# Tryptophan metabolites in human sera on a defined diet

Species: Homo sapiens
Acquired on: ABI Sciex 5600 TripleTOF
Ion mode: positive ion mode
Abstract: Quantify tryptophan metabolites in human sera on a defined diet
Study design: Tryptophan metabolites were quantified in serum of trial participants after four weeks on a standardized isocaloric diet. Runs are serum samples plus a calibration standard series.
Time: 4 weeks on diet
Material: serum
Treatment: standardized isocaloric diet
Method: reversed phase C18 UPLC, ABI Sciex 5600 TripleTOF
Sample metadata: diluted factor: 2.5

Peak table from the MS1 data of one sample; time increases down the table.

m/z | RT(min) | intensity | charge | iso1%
114.064 | 4.22 | 5.2e1 | - | -
139.053 | 4.22 | 4.8e1 | - | -
273.200 | 4.22 | 4.7e1 | - | -
201.131 | 4.26 | 1.9e2 | - | -
465.501 | 4.26 | 1.1e2 | - | -
151.092 | 4.26 | 1.1e2 | - | -
355.115 | 4.26 | 7.5e1 | - | -
107.094 | 4.26 | 7.4e1 | - | -
241.911 | 4.26 | 7.0e1 | - | -
384.349 | 4.26 | 7.0e1 | - | -
116.937 | 4.26 | 5.3e1 | - | -
178.141 | 4.26 | 4.5e1 | - | -
57.938 | 4.26 | 4.4e1 | - | -
200.148 | 4.26 | 4.3e1 | - | -
211.117 | 4.30 | 4.8e2 | - | -
153.107 | 4.30 | 4.2e2 | - | -
135.093 | 4.30 | 2.9e2 | - | -
283.208 | 4.30 | 2.7e2 | - | -
185.004 | 4.30 | 1.3e2 | - | -
155.019 | 4.30 | 1.2e2 | - | -
197.938 | 4.30 | 1.2e2 | - | -
217.884 | 4.30 | 1.2e2 | - | -
208.118 | 4.30 | 8.7e1 | - | -
180.085 | 4.30 | 7.2e1 | - | -
83.946 | 4.30 | 7.2e1 | - | -
139.089 | 4.33 | 7.9e2 | - | -
173.098 | 4.33 | 7.1e2 | - | -
128.118 | 4.33 | 4.2e2 | - | -
165.108 | 4.33 | 7.3e1 | - | -
55.057 | 4.33 | 3.6e1 | - | -
115.974 | 4.37 | 6.1e2 | - | -
136.074 | 4.37 | 5.0e2 | - | -
155.122 | 4.37 | 4.1e2 | - | -
303.921 | 4.37 | 3.3e2 | - | -
354.363 | 4.37 | 3.2e2 | - | -
141.002 | 4.37 | 2.7e2 | - | -
99.956 | 4.37 | 2.1e2 | - | -
209.966 | 4.37 | 2.0e2 | - | -
258.129 | 4.37 | 2.0e2 | - | -
201.979 | 4.37 | 2.0e2 | - | -
96.052 | 4.37 | 1.3e2 | - | -
124.100 | 4.37 | 1.3e2 | - | -
103.965 | 4.37 | 1.2e2 | - | -
168.121 | 4.37 | 1.2e2 | - | -
179.124 | 4.37 | 1.0e2 | - | -
170.099 | 4.37 | 9.9e1 | - | -
139.975 | 4.37 | 9.0e1 | - | -
133.942 | 4.37 | 8.8e1 | - | -
370.398 | 4.37 | 8.8e1 | - | -
140.975 | 4.37 | 7.2e1 | - | -
246.048 | 4.37 | 7.2e1 | - | -
131.943 | 4.37 | 7.0e1 | - | -
131.130 | 4.37 | 7.0e1 | - | -
102.961 | 4.37 | 4.6e1 | - | -
126.066 | 4.41 | 3.6e2 | - | -
102.099 | 4.41 | 1.2e2 | - | -
146.074 | 4.41 | 7.4e1 | - | -
153.070 | 4.41 | 4.5e1 | - | -
241.280 | 4.45 | 2.8e2 | - | -
127.051 | 4.45 | 2.0e2 | - | -
139.020 | 4.45 | 1.9e2 | - | -
160.979 | 4.45 | 1.8e2 | - | -
115.062 | 4.45 | 9.8e1 | - | -
144.997 | 4.45 | 8.5e1 | - | -
75.950 | 4.45 | 5.4e1 | - | -
182.136 | 4.49 | 1.3e2 | - | -
191.958 | 4.49 | 1.2e2 | - | -
230.128 | 4.49 | 8.4e1 | - | -
186.131 | 4.49 | 8.4e1 | - | -
161.112 | 4.49 | 7.9e1 | - | -
177.073 | 4.49 | 7.7e1 | - | -
181.951 | 4.49 | 6.8e1 | - | -
83.056 | 4.49 | 6.4e1 | - | -
121.039 | 4.49 | 5.5e1 | - | -
102.063 | 4.49 | 4.8e1 | - | -
121.112 | 4.49 | 4.8e1 | - | -
81.944 | 4.49 | 4.5e1 | - | -
142.136 | 4.53 | 1.4e2 | - | -
125.107 | 4.53 | 1.1e2 | - | -
143.120 | 4.53 | 6.8e1 | - | -
105.964 | 4.53 | 4.6e1 | - | -
184.904 | 4.56 | 6.7e1 | - | -
180.119 | 4.60 | 5.4e2 | - | -
137.110 | 4.60 | 5.1e2 | - | -
141.105 | 4.60 | 4.2e2 | - | -
95.093 | 4.60 | 3.1e2 | - | -
258.914 | 4.60 | 2.3e2 | - | -
107.959 | 4.60 | 1.9e2 | - | -
108.090 | 4.60 | 1.7e2 | - | -
166.103 | 4.60 | 1.6e2 | - | -
116.984 | 4.60 | 1.5e2 | - | -
143.048 | 4.60 | 1.5e2 | - | -
185.108 | 4.60 | 1.3e2 | - | -
110.018 | 4.60 | 1.2e2 | - | -
172.011 | 4.60 | 1.1e2 | - | -
201.029 | 4.60 | 1.1e2 | - | -
163.957 | 4.60 | 1.1e2 | - | -
268.134 | 4.60 | 1.0e2 | - | -
184.117 | 4.60 | 9.7e1 | - | -
139.999 | 4.60 | 9.4e1 | - | -
223.932 | 4.60 | 9.1e1 | - | -
125.996 | 4.60 | 8.0e1 | - | -
130.019 | 4.60 | 6.3e1 | - | -
71.934 | 4.64 | 2.8e2 | - | -
69.999 | 4.64 | 1.9e2 | - | -
75.049 | 4.64 | 5.1e1 | - | -
213.135 | 4.68 | 7.8e2 | 1 | 23
145.944 | 4.68 | 7.7e2 | - | -
144.116 | 4.68 | 7.4e2 | - | -
195.123 | 4.68 | 7.4e2 | - | -
125.118 | 4.68 | 5.6e2 | - | -
353.358 | 4.68 | 4.1e2 | - | -
193.105 | 4.68 | 3.6e2 | - | -
205.109 | 4.68 | 3.5e2 | - | -
279.126 | 4.68 | 2.8e2 | - | -
149.107 | 4.68 | 2.8e2 | - | -
203.074 | 4.68 | 2.7e2 | - | -
223.087 | 4.68 | 2.6e2 | - | -
341.136 | 4.68 | 2.5e2 | - | -
262.887 | 4.68 | 2.3e2 | - | -
381.327 | 4.68 | 2.3e2 | - | -
161.029 | 4.68 | 2.2e2 | - | -
235.196 | 4.68 | 2.0e2 | - | -
369.397 | 4.68 | 1.9e2 | - | -
218.956 | 4.68 | 1.8e2 | - | -
171.015 | 4.68 | 1.7e2 | - | -
183.126 | 4.68 | 1.7e2 | - | -
158.018 | 4.68 | 1.7e2 | - | -
270.310 | 4.68 | 1.6e2 | - | -
351.346 | 4.68 | 1.6e2 | - | -
139.125 | 4.68 | 1.5e2 | - | -
90.954 | 4.68 | 1.5e2 | - | -
98.105 | 4.68 | 1.4e2 | - | -
191.125 | 4.68 | 1.4e2 | - | -
142.100 | 4.68 | 1.3e2 | - | -
108.971 | 4.68 | 1.3e2 | - | -
253.209 | 4.68 | 1.2e2 | - | -
215.996 | 4.68 | 1.2e2 | - | -
100.940 | 4.68 | 1.1e2 | - | -
151.936 | 4.68 | 1.1e2 | - | -
102.962 | 4.68 | 1.0e2 | - | -
194.104 | 4.68 | 1.0e2 | - | -
97.072 | 4.68 | 9.7e1 | - | -
167.124 | 4.68 | 9.7e1 | - | -
132.016 | 4.68 | 9.6e1 | - | -
131.130 | 4.68 | 9.1e1 | - | -
158.170 | 4.68 | 7.3e1 | - | -
286.956 | 4.68 | 7.1e1 | - | -
186.976 | 4.72 | 6.2e2 | - | -
177.111 | 4.72 | 5.6e2 | - | -
391.332 | 4.72 | 3.7e2 | 1 | 38
116.116 | 4.72 | 1.9e2 | - | -
225.282 | 4.72 | 1.8e2 | - | -
234.113 | 4.72 | 1.8e2 | - | -
236.196 | 4.72 | 1.8e2 | - | -
332.252 | 4.72 | 1.7e2 | - | -
371.362 | 4.72 | 1.4e2 | - | -
141.082 | 4.72 | 9.0e1 | - | -
355.151 | 4.72 | 7.8e1 | - | -
149.074 | 4.72 | 5.0e1 | - | -
85.035 | 4.79 | 3.1e2 | - | -
234.008 | 4.79 | 2.0e2 | - | -
140.999 | 4.79 | 1.7e2 | - | -
152.085 | 4.79 | 1.0e2 | - | -
143.971 | 4.83 | 7.3e2 | - | -
158.133 | 4.83 | 7.0e2 | - | -
117.970 | 4.83 | 5.3e2 | - | -
367.343 | 4.83 | 4.0e2 | - | -
157.982 | 4.83 | 3.5e2 | - | -
129.081 | 4.83 | 3.4e2 | - | -
156.981 | 4.83 | 3.3e2 | - | -
128.982 | 4.83 | 3.2e2 | - | -
120.093 | 4.83 | 3.0e2 | - | -
142.977 | 4.83 | 2.9e2 | - | -
107.059 | 4.83 | 2.5e2 | - | -
243.910 | 4.83 | 2.2e2 | - | -
98.992 | 4.83 | 2.1e2 | - | -
113.044 | 4.83 | 2.0e2 | - | -
121.075 | 4.83 | 1.9e2 | - | -
126.104 | 4.83 | 1.8e2 | - | -
143.095 | 4.83 | 1.7e2 | - | -
95.056 | 4.83 | 1.5e2 | - | -
115.949 | 4.83 | 1.5e2 | - | -
138.993 | 4.83 | 1.2e2 | - | -
113.070 | 4.83 | 7.4e1 | - | -
261.160 | 4.87 | 9.5e1 | - | -
130.062 | 4.91 | 7.0e2 | - | -
126.972 | 4.91 | 2.7e2 | - | -
211.164 | 4.91 | 8.1e1 | - | -
279.129 | 4.95 | 3.3e2 | - | -
91.061 | 4.95 | 2.1e2 | - | -
211.124 | 4.95 | 8.8e1 | - | -
177.967 | 4.95 | 5.1e1 | - | -
143.123 | 4.95 | 4.5e1 | - | -
245.163 | 4.99 | 5.7e2 | - | -
97.973 | 4.99 | 5.6e2 | - | -
236.966 | 4.99 | 5.4e2 | - | -
95.093 | 4.99 | 3.5e2 | - | -
225.098 | 4.99 | 3.1e2 | - | -
137.075 | 4.99 | 3.1e2 | - | -
